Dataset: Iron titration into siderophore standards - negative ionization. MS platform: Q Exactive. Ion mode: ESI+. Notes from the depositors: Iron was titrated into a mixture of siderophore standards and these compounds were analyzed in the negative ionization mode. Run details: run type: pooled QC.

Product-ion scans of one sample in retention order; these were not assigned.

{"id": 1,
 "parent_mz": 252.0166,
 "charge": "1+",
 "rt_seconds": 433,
 "mz": [77.9156, 77.9194, 201.8668, 205.9369, 210.9412, 219.8767, 228.9506, 229.0013, 247.0110, 252.0166],
 "relInt": [10, 10, 10, 8, 16, 17, 25, 100, 24, 8]}

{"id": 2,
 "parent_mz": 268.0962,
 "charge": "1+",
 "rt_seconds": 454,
 "mz": [77.9367, 77.9417, 80.9482, 184.1112, 203.8941, 212.1068, 221.9044, 226.9085, 244.9187, 268.0950],
 "relInt": [2, 3, 3, 4, 10, 12, 17, 5, 5, 100]}

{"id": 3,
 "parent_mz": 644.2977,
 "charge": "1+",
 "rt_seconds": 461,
 "mz": [268.0967, 286.1073, 314.1385],
 "relInt": [100, 41, 33]}

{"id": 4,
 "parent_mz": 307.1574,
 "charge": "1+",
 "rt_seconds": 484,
 "mz": [80.9489, 213.0066, 214.9858, 229.0016, 230.9817, 239.0597, 247.0130, 255.0537, 257.0323, 307.1573],
 "relInt": [14, 29, 52, 100, 15, 15, 16, 22, 33, 45]}

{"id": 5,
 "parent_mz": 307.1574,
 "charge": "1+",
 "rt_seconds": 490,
 "mz": [213.0068, 214.9862, 229.0014, 232.9970, 239.0594, 241.0371, 247.0123, 255.0540, 257.0327, 307.1579],
 "relInt": [21, 45, 100, 15, 13, 16, 19, 19, 33, 45]}

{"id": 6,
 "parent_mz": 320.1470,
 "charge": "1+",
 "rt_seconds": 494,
 "mz": [77.9498, 77.9540, 80.9482, 84.9809, 101.1256, 292.1151, 311.7766, 311.8114, 311.8433, 320.1465],
 "relInt": [8, 11, 6, 5, 6, 34, 8, 16, 11, 100]}

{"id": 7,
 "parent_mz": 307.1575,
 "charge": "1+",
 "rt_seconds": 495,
 "mz": [197.0121, 213.0065, 214.9858, 229.0015, 239.0594, 241.0370, 247.0116, 255.0519, 257.0333, 307.1575],
 "relInt": [11, 21, 42, 100, 14, 15, 17, 20, 28, 40]}

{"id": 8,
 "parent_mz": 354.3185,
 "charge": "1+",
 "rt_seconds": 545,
 "mz": [75.0268, 77.0060, 79.0216, 80.9485, 93.0372, 95.0164, 117.0733, 131.0889, 313.2912, 331.3027],
 "relInt": [44, 42, 31, 37, 49, 100, 48, 52, 41, 72]}
